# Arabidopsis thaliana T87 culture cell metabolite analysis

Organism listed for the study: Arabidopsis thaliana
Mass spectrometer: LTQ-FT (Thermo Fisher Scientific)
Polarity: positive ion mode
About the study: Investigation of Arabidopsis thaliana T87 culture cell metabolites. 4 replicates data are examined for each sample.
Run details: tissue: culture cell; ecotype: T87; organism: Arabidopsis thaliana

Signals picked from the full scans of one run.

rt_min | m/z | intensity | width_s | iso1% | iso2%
5.71 | 458.776 | 9.9e3 | 5 | - | -
5.73 | 460.769 | 3.7e4 | 10 | - | -
5.73 | 206.886 | 2.5e4 | 11 | - | -
5.73 | 768.615 | 2.4e4 | 5 | - | -
5.73 | 852.577 | 1.7e4 | 6 | - | -
5.76 | 684.653 | 2.3e4 | 6 | - | -
5.76 | 952.509 | 2.2e4 | 4 | - | -
5.76 | 289.160 | 1.3e4 | 6 | - | -
5.79 | 440.710 | 2.8e4 | 5 | - | -
5.81 | 764.530 | 3.3e4 | 4 | - | -
5.81 | 598.604 | 3.2e4 | 5 | - | -
5.81 | 438.713 | 3.2e4 | 8 | - | -
5.81 | 924.421 | 2.6e4 | 4 | - | -
5.81 | 354.752 | 2.2e4 | 5 | - | -
5.82 | 768.525 | 3.5e4 | 5 | - | -
5.82 | 936.449 | 3.0e4 | 7 | - | -
5.82 | 526.670 | 3.0e4 | 5 | - | -
5.82 | 756.499 | 2.9e4 | 4 | - | -
5.82 | 840.461 | 2.6e4 | 5 | - | -
5.82 | 280.816 | 1.7e4 | 9 | - | -
5.84 | 778.554 | 3.7e4 | 7 | - | -
5.84 | 934.450 | 3.2e4 | 6 | - | -
5.84 | 858.520 | 3.2e4 | 10 | - | -
5.84 | 610.631 | 2.9e4 | 5 | - | -
5.84 | 366.778 | 2.5e4 | 10 | - | -
5.85 | 938.446 | 3.6e4 | 6 | - | -
5.85 | 862.516 | 3.4e4 | 10 | - | -
5.85 | 932.450 | 3.4e4 | 4 | - | -
5.85 | 1028.439 | 2.7e4 | 9 | - | -
5.87 | 946.476 | 2.9e4 | 8 | - | -
5.87 | 610.720 | 2.6e4 | 5 | - | -
5.88 | 1038.472 | 3.9e4 | 5 | - | -
5.88 | 620.661 | 3.9e4 | 6 | - | -
5.88 | 704.622 | 3.6e4 | 6 | - | -
5.88 | 458.762 | 3.5e4 | 5 | - | -
5.88 | 374.803 | 3.0e4 | 6 | - | -
5.88 | 442.797 | 2.4e4 | 6 | - | -
5.88 | 798.613 | 2.3e4 | 5 | - | -
5.88 | 223.478 | 2.2e4 | 23 | - | -
5.88 | 460.760 | 2.0e4 | 5 | - | -
5.88 | 700.606 | 1.8e4 | 4 | - | -
5.90 | 542.720 | 3.3e4 | 5 | - | -
5.90 | 956.506 | 3.2e4 | 5 | - | -
5.90 | 1036.471 | 2.7e4 | 5 | - | -
5.90 | 626.677 | 2.6e4 | 4 | - | -
5.91 | 206.885 | 2.4e4 | 6 | - | -
5.94 | 310.259 | 3.2e4 | 7 | - | -
5.94 | 288.166 | 1.8e4 | 6 | - | -
5.94 | 266.158 | 1.4e4 | 6 | - | -
6.00 | 249.205 | 1.8e4 | 4 | - | -
6.06 | 432.172 | 1.6e4 | 6 | - | -
6.08 | 309.058 | 2.8e4 | 7 | - | -
6.08 | 249.206 | 2.1e4 | 5 | - | -
6.08 | 489.193 | 1.9e4 | 5 | - | -
6.08 | 381.074 | 1.7e4 | 15 | - | -
6.09 | 219.025 | 1.3e4 | 6 | - | -
6.13 | 814.283 | 3.6e4 | 7 | 50 | -
6.13 | 243.182 | 1.3e4 | 4 | - | -
6.13 | 399.138 | 1.1e4 | 8 | - | -
6.14 | 399.150 | 4.8e3 | 5 | - | -
6.16 | 354.212 | 1.1e4 | 5 | - | -
6.17 | 518.173 | 1.7e4 | 7 | - | -
6.17 | 326.115 | 1.6e4 | 17 | - | -
6.17 | 295.111 | 1.6e4 | 8 | - | -
6.17 | 418.156 | 1.1e4 | 8 | - | -
6.17 | 480.114 | 1.0e4 | 4 | - | -
6.17 | 328.120 | 9.6e3 | 8 | - | -
6.19 | 245.091 | 9.6e3 | 6 | - | -
6.20 | 1179.417 | 3.6e4 | 6 | - | -
6.20 | 326.116 | 1.8e4 | 4 | - | -
6.20 | 396.252 | 1.3e4 | 9 | - | -
6.20 | 543.121 | 1.2e4 | 6 | - | -
6.20 | 382.083 | 1.0e4 | 7 | - | -
6.22 | 1070.319 | 1.2e4 | 9 | - | -
6.22 | 245.087 | 1.0e4 | 5 | - | -
6.26 | 284.133 | 2.6e4 | 7 | - | -
6.26 | 654.235 | 1.8e4 | 12 | - | -
6.26 | 520.239 | 1.1e4 | 6 | - | -
6.26 | 564.296 | 8.1e3 | 13 | - | -
6.28 | 563.230 | 3.5e4 | 6 | - | -
6.28 | 936.379 | 3.2e4 | 4 | - | -
6.28 | 284.134 | 2.9e4 | 5 | - | -
6.28 | 310.221 | 2.7e4 | 5 | - | -
6.28 | 352.265 | 2.3e4 | 11 | - | -
6.28 | 435.626 | 1.5e4 | 8 | - | -
6.29 | 227.557 | 3.4e4 | 7 | - | -
6.29 | 980.329 | 3.2e4 | 5 | - | -
6.29 | 227.556 | 2.9e4 | 12 | - | -
6.29 | 1396.528 | 2.7e4 | 5 | - | -
6.29 | 260.114 | 2.6e4 | 6 | - | -
6.29 | 260.109 | 2.5e4 | 7 | - | -
6.29 | 478.214 | 2.3e4 | 7 | - | -
6.29 | 310.223 | 2.3e4 | 7 | - | -
6.29 | 282.605 | 2.1e4 | 5 | - | -
6.29 | 435.632 | 1.8e4 | 9 | - | -
6.31 | 227.560 | 3.7e4 | 8 | - | -
6.31 | 260.111 | 3.0e4 | 9 | - | -
6.31 | 798.236 | 2.9e4 | 12 | - | -
6.31 | 435.641 | 2.5e4 | 7 | - | -
6.31 | 490.191 | 1.2e4 | 7 | - | -
6.32 | 850.341 | 2.9e4 | 7 | - | -
6.32 | 651.246 | 2.2e4 | 7 | - | -
6.32 | 907.336 | 2.1e4 | 5 | - | -
6.32 | 564.274 | 1.2e4 | 8 | - | -
6.32 | 457.106 | 1.0e4 | 10 | - | -
6.32 | 564.155 | 1.0e4 | 11 | - | -
6.34 | 1069.387 | 3.2e4 | 8 | - | -
6.34 | 564.182 | 1.6e4 | 8 | - | -
6.34 | 564.266 | 1.3e4 | 9 | - | -
6.34 | 564.172 | 1.3e4 | 8 | - | -
6.35 | 959.286 | 4.0e4 | 13 | - | -
6.35 | 227.559 | 2.4e4 | 7 | - | -
6.35 | 439.135 | 1.3e4 | 7 | - | -
6.39 | 538.181 | 2.4e4 | 4 | - | -
6.39 | 245.086 | 1.6e4 | 12 | - | -
6.40 | 381.074 | 2.5e4 | 10 | - | -
6.40 | 245.089 | 2.5e4 | 6 | - | -
6.40 | 781.260 | 1.9e4 | 6 | - | -
6.40 | 245.090 | 1.6e4 | 9 | - | -
6.40 | 434.179 | 1.6e4 | 11 | - | -
6.40 | 219.026 | 1.5e4 | 10 | - | -
6.40 | 245.088 | 1.4e4 | 19 | - | -
6.42 | 707.223 | 3.7e4 | 6 | - | -
6.42 | 416.140 | 3.0e4 | 12 | - | -
6.42 | 544.136 | 2.3e4 | 9 | - | -
6.42 | 266.232 | 2.2e4 | 6 | - | -
6.42 | 360.145 | 1.1e4 | 7 | - | -
6.45 | 287.161 | 3.2e4 | 6 | - | -
6.45 | 518.172 | 2.5e4 | 8 | - | -
6.46 | 611.203 | 1.1e4 | 8 | - | -
6.48 | 307.042 | 3.3e4 | 6 | - | -
6.48 | 543.121 | 1.2e4 | 13 | - | -
6.49 | 649.160 | 2.2e4 | 8 | - | -
6.51 | 266.232 | 2.3e4 | 13 | - | -
6.52 | 607.257 | 3.9e4 | 5 | - | -
6.52 | 287.163 | 2.5e4 | 9 | - | -
6.52 | 1189.439 | 2.0e4 | 7 | - | -
6.52 | 223.477 | 1.1e4 | 10 | - | -
6.52 | 427.087 | 1.0e4 | 6 | - | -
6.54 | 286.113 | 1.7e4 | 9 | - | -
6.57 | 445.195 | 3.6e4 | 4 | - | -
6.57 | 293.060 | 2.6e4 | 6 | - | -
6.57 | 358.171 | 2.0e4 | 5 | - | -
6.58 | 222.602 | 1.5e4 | 4 | - | -
6.60 | 255.107 | 3.0e4 | 8 | - | -
6.60 | 287.161 | 2.6e4 | 10 | - | -
6.61 | 864.319 | 3.0e4 | 9 | - | -
6.63 | 1047.302 | 2.3e4 | 10 | - | -
6.63 | 1227.367 | 1.8e4 | 7 | - | -
6.63 | 351.133 | 1.7e4 | 15 | - | -
6.63 | 342.136 | 1.3e4 | 9 | - | -
6.64 | 666.246 | 3.0e4 | 12 | - | -
6.64 | 432.171 | 2.4e4 | 8 | - | -
6.64 | 361.598 | 1.5e4 | 12 | - | -
6.64 | 527.159 | 1.1e4 | 7 | - | -
6.66 | 525.123 | 3.4e4 | 11 | - | -
6.66 | 1188.429 | 2.7e4 | 3 | - | -
6.66 | 723.175 | 2.1e4 | 15 | - | -
6.66 | 685.261 | 1.6e4 | 12 | - | -
6.67 | 686.243 | 2.2e4 | 10 | - | -
6.67 | 361.134 | 1.2e4 | 6 | - | -
6.67 | 543.120 | 1.1e4 | 11 | - | -
6.70 | 1027.356 | 3.8e4 | 9 | - | -
6.70 | 811.271 | 2.9e4 | 6 | - | -
6.70 | 416.177 | 2.0e4 | 8 | - | -
6.72 | 505.177 | 3.3e4 | 15 | - | -
6.72 | 388.176 | 2.5e4 | 6 | - | -
6.72 | 289.092 | 2.4e4 | 5 | - | -
6.72 | 523.187 | 2.2e4 | 7 | - | -
6.72 | 276.118 | 1.7e4 | 5 | - | -
6.72 | 343.143 | 1.2e4 | 5 | - | -
6.73 | 365.100 | 2.4e4 | 9 | - | -
6.73 | 1198.422 | 2.2e4 | 7 | - | -
6.73 | 432.172 | 2.1e4 | 6 | - | -
6.73 | 847.295 | 1.9e4 | 8 | - | -
6.73 | 723.212 | 1.4e4 | 14 | - | -
6.75 | 363.069 | 2.9e4 | 11 | - | -
6.75 | 1189.407 | 2.3e4 | 5 | - | -
6.75 | 523.207 | 2.0e4 | 8 | - | -
6.76 | 687.176 | 2.4e4 | 10 | - | -
6.76 | 1044.339 | 1.5e4 | 14 | - | -
6.80 | 249.206 | 4.0e4 | 16 | - | -
6.81 | 241.121 | 2.8e4 | 7 | - | -
6.81 | 257.116 | 2.2e4 | 6 | - | -
6.83 | 413.103 | 2.6e4 | 6 | - | -
6.84 | 577.140 | 3.7e4 | 11 | - | -
6.84 | 293.089 | 3.5e4 | 5 | - | -
6.84 | 293.087 | 1.7e4 | 8 | - | -
6.86 | 755.220 | 3.4e4 | 6 | - | -
6.86 | 429.069 | 3.0e4 | 5 | - | -
6.86 | 626.129 | 2.9e4 | 5 | - | -
6.86 | 277.604 | 2.3e4 | 8 | - | -
6.87 | 1092.380 | 2.9e4 | 5 | - | -
6.87 | 374.100 | 2.8e4 | 6 | - | -
6.87 | 555.216 | 2.2e4 | 5 | - | -
6.87 | 391.154 | 1.5e4 | 5 | - | -
6.87 | 391.142 | 1.1e4 | 6 | - | -
6.89 | 1260.370 | 3.8e4 | 7 | - | -
6.89 | 213.090 | 3.8e4 | 6 | - | -
6.89 | 716.223 | 3.1e4 | 5 | - | -
